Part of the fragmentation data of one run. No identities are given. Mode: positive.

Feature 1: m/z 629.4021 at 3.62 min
strong (>30%): 629.4024
medium (5-30%): 627.3845
weak (<5%): 198.1030 275.1468 351.2058 359.2100 626.3736

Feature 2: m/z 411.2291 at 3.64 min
strong (>30%): 411.2266
medium (5-30%): 103.0284 105.0433 125.0463 125.0705 128.0379 135.0560 137.0806 151.0857 159.0219 219.0839 262.1456 279.1053 317.3205 369.1733 408.2026 409.2124

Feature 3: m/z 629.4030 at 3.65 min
strong (>30%): 629.4016
medium (5-30%): 627.3851
weak (<5%): 164.0605 198.1084 247.1158 381.2473 609.3883 611.3860 626.3663

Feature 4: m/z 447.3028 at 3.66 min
strong (>30%): 445.2867 447.3015
weak (<5%): 127.0156 188.0535 259.0667 276.1983

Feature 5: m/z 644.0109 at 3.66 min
strong (>30%): 625.3708 641.3647 642.3696
medium (5-30%): 127.0127 143.0955 156.0553 236.1362 243.1589 319.1404 359.0959 379.2426 405.0325 513.3539 597.3793 626.3683 627.3824 642.2492 644.0156

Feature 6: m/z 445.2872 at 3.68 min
strong (>30%): 445.2865
medium (5-30%): 127.0158 144.0590 170.0586 186.0936
weak (<5%): 99.0178 115.0275 120.0546 151.0884 152.0165 161.0759 164.0565 171.0740 182.0456 219.0641 259.0676 398.2182 443.2161

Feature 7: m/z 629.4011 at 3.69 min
strong (>30%): 627.3868 629.3997
weak (<5%): 626.3785

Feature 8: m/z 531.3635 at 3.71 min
strong (>30%): 531.3627
medium (5-30%): 384.0648 529.3478
weak (<5%): 115.0295 127.0145 166.0746 211.0851 236.1293 263.1192 279.1849 309.0515 338.0580 385.0683 513.3553 528.2288 528.3248 529.2324 529.2656

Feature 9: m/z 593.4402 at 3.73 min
strong (>30%): 107.0594 125.0721 131.0621 133.0779 135.0937 145.0792 159.0957
medium (5-30%): 93.0421 105.0437 119.0611 147.0949 157.0800 161.1120 171.0968 173.1125 185.1136 187.1296 199.1305

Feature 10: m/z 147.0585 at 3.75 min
strong (>30%): 91.0263 115.0291
medium (5-30%): 65.0072 77.0085 89.0100 92.0289 95.0204 102.0211 105.0192 116.0323 123.9917 129.0271
weak (<5%): 62.9921 64.9474 78.0178 105.9783 128.0305 145.0431

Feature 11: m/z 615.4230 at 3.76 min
strong (>30%): 615.4226
medium (5-30%): 613.4078
weak (<5%): 152.0598

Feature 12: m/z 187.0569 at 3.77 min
strong (>30%): 91.0268 115.0287
medium (5-30%): 77.0072 81.0069 84.9315 103.0316 116.0358 117.0444 127.0300 128.0370 129.0467 131.0621 142.0619 144.0356 157.0435

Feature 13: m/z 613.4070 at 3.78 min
strong (>30%): 613.4070
weak (<5%): 152.0585 164.0599 315.1795 611.3820

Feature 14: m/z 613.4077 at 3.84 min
strong (>30%): 613.4077
weak (<5%): 152.0589 236.1229 611.3854

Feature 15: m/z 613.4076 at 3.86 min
strong (>30%): 613.4076
medium (5-30%): 611.3909
weak (<5%): 152.0600 166.0756 189.0701

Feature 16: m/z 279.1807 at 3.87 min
strong (>30%): 279.1808
medium (5-30%): 81.0422 91.0266 93.0430 109.0773 113.0136 117.0452 121.0752 127.0170 131.0602 142.0591 147.0952 178.0616 221.0714 223.0839 233.1154 249.0838 277.1646

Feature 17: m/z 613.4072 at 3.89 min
strong (>30%): 611.3914 613.4072
weak (<5%): 151.0173 152.0598

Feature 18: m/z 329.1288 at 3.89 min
strong (>30%): 163.0183
medium (5-30%): 117.0086 135.0207 145.0062 164.0222 205.0689 219.0848
weak (<5%): 89.0102 91.0260 107.0227 111.0183 136.0244 167.0859 193.0678

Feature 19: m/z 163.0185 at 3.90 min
strong (>30%): 89.0106 117.0087
medium (5-30%): 62.9929 77.0079 95.0202 115.0327 120.0547 135.0204 145.0048 163.0161
weak (<5%): 152.0355

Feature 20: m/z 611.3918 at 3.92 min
strong (>30%): 611.3915
weak (<5%): 152.0600 164.0600 191.0854 236.1224 248.1235

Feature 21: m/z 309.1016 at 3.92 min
strong (>30%): 123.0201 165.0497 191.0666 193.0464 197.0402 202.0608 211.0576 217.0846 219.0627 235.0626 245.0819 281.1032 309.1016
medium (5-30%): 190.0590 207.0618 221.0457 237.0748 248.0690

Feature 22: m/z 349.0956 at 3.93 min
strong (>30%): 232.0981 233.0996 346.1712 347.1746 349.0952
medium (5-30%): 103.0261 120.0569 128.0390 145.0417 163.0173 164.0196 185.1119 200.9704 203.0934 218.9812 236.9911 255.0034 331.1832

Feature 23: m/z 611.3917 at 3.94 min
strong (>30%): 611.3916
weak (<5%): 152.0594 164.0618 189.0708 191.0874

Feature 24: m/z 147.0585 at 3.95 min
strong (>30%): 77.0089 91.0260 115.0289 116.0323
medium (5-30%): 65.0058 78.0135 89.0105 92.0320 95.0220 105.0156 119.0241 128.0278 129.0181
weak (<5%): 90.0155 103.0261 104.0347 105.9789 121.9939

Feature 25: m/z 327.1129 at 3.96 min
strong (>30%): 91.0263 115.0292
medium (5-30%): 92.0303 103.0276 116.0353 117.0441 119.0252 128.0378 145.0427 147.0588 155.0387 163.0186 191.0668 197.0426 202.0620 215.0686
weak (<5%): 77.0084 135.0210

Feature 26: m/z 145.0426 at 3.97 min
strong (>30%): 91.0265 115.0291
medium (5-30%): 65.0070 77.0086 89.0100 92.0298 105.0178 116.0337 128.0254
weak (<5%): 74.9919 90.0139 95.0236 102.0219 117.0440 126.0233 129.0257 145.0426

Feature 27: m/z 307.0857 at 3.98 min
strong (>30%): 202.0609 215.0685 243.0656 261.0779
medium (5-30%): 165.0491 189.0525 190.0575 191.0669 197.0411 203.0654 205.0826 216.0748 217.0838 218.0556 219.0637 233.0805 247.0612 307.0861

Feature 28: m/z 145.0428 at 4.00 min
strong (>30%): 91.0264 115.0290
medium (5-30%): 65.0075 89.0107 92.0304 116.0346
weak (<5%): 77.0086 102.0198 105.0146 117.0406 127.0301 128.0295

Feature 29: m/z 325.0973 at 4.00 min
strong (>30%): 91.0272 115.0288 190.0586 191.0671 215.0675 219.0646
medium (5-30%): 116.0343 145.0423 165.0505 181.0460 189.0504 197.0429 202.0608 203.0673 205.0843 218.0567 233.0798 261.0767

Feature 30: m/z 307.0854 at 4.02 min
strong (>30%): 189.0522 190.0583 202.0599 205.0843 215.0689 243.0672 261.0772
medium (5-30%): 165.0499 191.0661 203.0680 216.0746 218.0541 219.0649 233.0813 245.0808 247.0619 289.0734 307.0885

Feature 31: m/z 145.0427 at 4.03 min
strong (>30%): 91.0273 115.0291
medium (5-30%): 65.0089 77.0094 89.0098 102.0208 116.0336 128.0265
weak (<5%): 74.9936 78.0179 84.9321 92.0309 95.0191 105.0193 117.0426 121.9948 127.0293 129.0243

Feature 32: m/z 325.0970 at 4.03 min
strong (>30%): 189.0515 190.0591 191.0665 197.0420 203.0683 205.0843 215.0699 218.0561 219.0635 233.0810 235.0584 261.0779 279.0888
medium (5-30%): 115.0291 165.0495 202.0616 204.0738 237.0774

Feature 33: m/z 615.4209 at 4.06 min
strong (>30%): 613.4058 615.4212
medium (5-30%): 612.3934

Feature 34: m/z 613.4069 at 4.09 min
strong (>30%): 611.3904 613.4053
medium (5-30%): 610.3810
weak (<5%): 145.0408 147.0206 148.0261 236.1240 303.2193 611.3027

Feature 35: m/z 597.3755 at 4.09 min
strong (>30%): 597.3762
weak (<5%): 91.0238 95.0579 125.0718 131.0614 133.0786 145.0773 147.0203 147.0947 155.0646 159.0967 198.1197 232.0922 304.1585 339.1573 351.1460 595.3151 595.3597

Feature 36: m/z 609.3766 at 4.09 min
strong (>30%): 609.3749
medium (5-30%): 147.0225
weak (<5%): 95.0577 125.0716 133.0777 145.0461 151.0928 152.0579 157.0797 164.0570 185.1148 197.1113 295.1420 337.1595 425.0578 478.1792 595.4034 607.3699

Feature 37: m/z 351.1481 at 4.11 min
strong (>30%): 349.1323 351.1477
medium (5-30%): 249.1003 349.1846
weak (<5%): 91.0269 93.0411 128.0376 132.0225 148.9924 149.0238 153.0460 157.0468 157.0715 159.0955 183.0970 202.0658 208.0438 247.9165

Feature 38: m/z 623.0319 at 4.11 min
strong (>30%): 477.9857 540.0040 623.0317
medium (5-30%): 289.9326 331.9441 351.9507 393.9646 413.9688 415.9654 455.9828 457.9772 475.9902 541.0070 558.0175

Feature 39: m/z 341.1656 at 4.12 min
strong (>30%): 240.2169
medium (5-30%): 91.0244 128.0391 183.1558 195.0612 225.0744 239.0549 241.0685 241.2198 249.1102 253.0722 267.0903 271.0840 277.1077 281.1382 285.0283 285.0969 309.1408

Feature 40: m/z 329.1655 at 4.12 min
strong (>30%): 147.0219
medium (5-30%): 84.0545 86.0678 91.0261 95.0589 119.0243 148.0259 153.0481 155.0642 156.0802 165.0499 166.0567 178.0577 179.0648 189.0721 191.0696 203.0696 203.0893

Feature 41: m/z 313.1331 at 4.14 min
strong (>30%): 119.0243 147.0219
medium (5-30%): 91.0264 107.0223 128.0384 148.0249 177.0494 189.0728 195.0622 202.0606 203.0685 203.0884 231.0636 232.0719
weak (<5%): 181.0460 194.0544 219.0643 221.0788

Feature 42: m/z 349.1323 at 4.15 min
strong (>30%): 347.1145 349.1320
medium (5-30%): 79.0255 91.0266 115.0303 127.0298 128.0374 155.0350 157.0803 165.1070 169.0444 198.0813 202.0613 203.0510 219.0609 221.0488 236.9687 251.1107

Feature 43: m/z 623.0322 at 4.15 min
strong (>30%): 540.0045 623.0314
medium (5-30%): 331.9441 351.9508 393.9644 413.9695 415.9673 455.9824 475.9910 477.9859 541.0070 558.0157
weak (<5%): 289.9315 291.9272 457.9798 559.0206

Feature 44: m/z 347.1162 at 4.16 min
strong (>30%): 115.0296 203.0503 347.1163
medium (5-30%): 91.0265 95.0582 120.0558
weak (<5%): 69.0389 81.0420 103.0267 119.0249 128.0383 141.0720 147.0955 162.9812 191.0665 204.0602 209.0788 276.3174

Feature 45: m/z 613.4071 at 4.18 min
strong (>30%): 613.4066
medium (5-30%): 611.3910
weak (<5%): 595.3964 596.3862 610.3873

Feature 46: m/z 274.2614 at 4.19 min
strong (>30%): 274.2612
medium (5-30%): 88.0476 106.0603 256.2495
weak (<5%): 70.0347 89.0508 102.0647 107.0636 189.0508 202.0570 203.0670 212.2216 230.2311 257.2523

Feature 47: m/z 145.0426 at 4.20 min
strong (>30%): 91.0262 115.0289
medium (5-30%): 65.0071 77.0081 89.0105 92.0300 116.0338 128.0265
weak (<5%): 102.0190 105.0115 117.0426 145.0434

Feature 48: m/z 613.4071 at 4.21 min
strong (>30%): 613.4069
medium (5-30%): 611.3913
weak (<5%): 427.2789 595.3997 596.4013

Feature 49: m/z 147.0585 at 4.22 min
strong (>30%): 77.0090 91.0260 105.0184 115.0289
medium (5-30%): 60.9555 65.0103 89.0114 92.0314 95.0217 102.0160 116.0327 119.0232 123.9897 128.0279 132.0335 145.0520
weak (<5%): 78.0179 129.0240

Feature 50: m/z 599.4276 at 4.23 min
strong (>30%): 597.4119 599.4266

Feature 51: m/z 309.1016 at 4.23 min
strong (>30%): 91.0263 115.0290 165.0493 181.0458 191.0657 202.0608 203.0672 207.0638 219.0636 221.0795
medium (5-30%): 178.0584 194.0533 215.0681 217.0838 218.0553 220.0700 226.0624 245.0812

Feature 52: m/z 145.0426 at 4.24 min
strong (>30%): 91.0261 115.0291
medium (5-30%): 65.0069 89.0104 92.0288 105.0189 116.0352
weak (<5%): 77.0082 102.0202 128.0280

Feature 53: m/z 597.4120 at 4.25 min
strong (>30%): 597.4121
weak (<5%): 164.0611 220.1281 248.1234 259.1523 595.3569

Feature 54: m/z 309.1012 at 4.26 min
strong (>30%): 91.0262 115.0287 181.0460 202.0602 203.0673 207.0628 219.0643 220.0691
medium (5-30%): 178.0592 191.0659 194.0525 195.0620 215.0681 221.0778 226.0623 227.0688 245.0824 263.0938

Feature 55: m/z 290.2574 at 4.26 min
strong (>30%): 202.0604 242.2333
medium (5-30%): 88.0468 165.0499 189.0516 191.0664 203.0654 215.0686 218.0559 219.0639 226.0598 227.0704 228.0779 231.0646 232.0696 243.2365 245.0836 290.2564

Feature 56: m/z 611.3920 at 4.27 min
strong (>30%): 611.3915
weak (<5%): 425.2634 593.3789 594.3802 595.3948 609.3757

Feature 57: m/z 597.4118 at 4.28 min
strong (>30%): 597.4117
weak (<5%): 164.0613 248.1228 595.3638

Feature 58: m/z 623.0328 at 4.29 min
strong (>30%): 477.9854 540.0038 623.0326
medium (5-30%): 289.9305 331.9454 351.9511 393.9640 413.9727 415.9648 455.9831 457.9775 475.9875 541.0078 558.0156
weak (<5%): 333.9405

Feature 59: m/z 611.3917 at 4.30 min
strong (>30%): 611.3915
weak (<5%): 152.0591 164.0604 425.2630 593.3832 609.3744

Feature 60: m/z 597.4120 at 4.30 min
strong (>30%): 597.4119
weak (<5%): 152.0584 164.0611 595.3977

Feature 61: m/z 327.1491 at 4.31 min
strong (>30%): 77.0087 89.0092 103.0279 105.0186 115.0289 131.0269 165.0501
medium (5-30%): 91.0269 95.0213 133.0414 141.0475 149.0729 152.0405 153.0475 161.0402 178.0582 191.0668 202.0608

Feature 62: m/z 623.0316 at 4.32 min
strong (>30%): 477.9858 540.0036 623.0311
medium (5-30%): 331.9449 351.9510 393.9644 413.9719 415.9669 455.9832 457.9810 475.9904 541.0072 558.0161
weak (<5%): 353.9476

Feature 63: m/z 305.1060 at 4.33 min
strong (>30%): 165.0492 178.0583 179.0656 189.0512 190.0587 191.0667 202.0604 203.0676 207.0636 215.0692 217.0843
medium (5-30%): 109.0023 152.0405 166.0561 192.0735 204.0737 216.0753 219.0632

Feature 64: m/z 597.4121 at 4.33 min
strong (>30%): 597.4120
weak (<5%): 152.0586 595.3935

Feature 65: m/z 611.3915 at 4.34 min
strong (>30%): 611.3923
medium (5-30%): 609.3768
weak (<5%): 147.0267 203.0199 248.1197 273.0905 293.1601 337.2262 347.1195 425.2539 427.2740 481.2902 482.2921 593.3862 594.3776 595.3939 608.3644 609.2802

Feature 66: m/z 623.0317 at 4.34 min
strong (>30%): 540.0042 623.0316
medium (5-30%): 331.9441 351.9516 393.9651 413.9691 415.9665 455.9828 475.9902 477.9854 478.9820 541.0073 558.0145
weak (<5%): 289.9331 353.9469 457.9814

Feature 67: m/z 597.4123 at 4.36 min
strong (>30%): 597.4119
weak (<5%): 152.0606 595.3973

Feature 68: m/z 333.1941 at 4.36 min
strong (>30%): 333.1940
medium (5-30%): 91.0265 115.0289 195.0150 213.0292 331.1459
weak (<5%): 93.0439 103.0274 116.0336 138.9862 169.0344 193.0731 203.0656 219.0572 233.0805 251.0831 257.0935 269.0965

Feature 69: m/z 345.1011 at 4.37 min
strong (>30%): 189.0496 190.0606 202.0603 203.0677 215.0708 216.0722 228.0780
medium (5-30%): 152.0415 165.0486 166.0555 178.0588 179.0659 191.0660 204.0742 227.0693 229.0857 231.0657 239.0697

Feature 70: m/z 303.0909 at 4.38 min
strong (>30%): 165.0496 178.0582 189.0517 190.0585 202.0602 203.0675 215.0688 227.0698 228.0773 229.0846
medium (5-30%): 152.0403 179.0649 191.0663 204.0744 216.0743 226.0621 231.0654 239.0704

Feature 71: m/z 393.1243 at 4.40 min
strong (>30%): 141.0469 153.0489 155.0646 393.1241
medium (5-30%): 115.0292 128.0382 129.0457 131.0266 152.0419 154.0564 169.0804 185.0406 191.0675 197.0399 199.0580 223.0571 331.1221 391.1100

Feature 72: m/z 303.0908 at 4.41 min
strong (>30%): 165.0495 189.0512 202.0603 203.0672 215.0690 226.0615 227.0699 228.0768 229.0841
medium (5-30%): 152.0395 178.0582 190.0580 191.0669 204.0739 216.0749 231.0641 239.0706 243.0649

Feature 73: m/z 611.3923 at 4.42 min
strong (>30%): 609.3736 611.3911
weak (<5%): 107.0583 147.0214 152.0608 153.0590 177.1126 183.0667 191.0854 256.0779 317.1656 385.2260 425.2604 591.3570 593.3788 595.4009 608.3694 609.2333

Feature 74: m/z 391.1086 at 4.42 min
strong (>30%): 391.1079
medium (5-30%): 128.0381 129.0455 163.0183 376.2514
weak (<5%): 81.0403 91.0269 115.0308 127.0300 141.0490 145.0419 147.0212 153.0499 155.0397 155.0664 165.0476 211.0566 389.0951

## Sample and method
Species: Macrotyphula juncae
Mass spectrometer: impact HD
This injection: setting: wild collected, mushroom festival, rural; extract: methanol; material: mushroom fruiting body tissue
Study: Mount Pisgah Mushrooms 2019 Samples
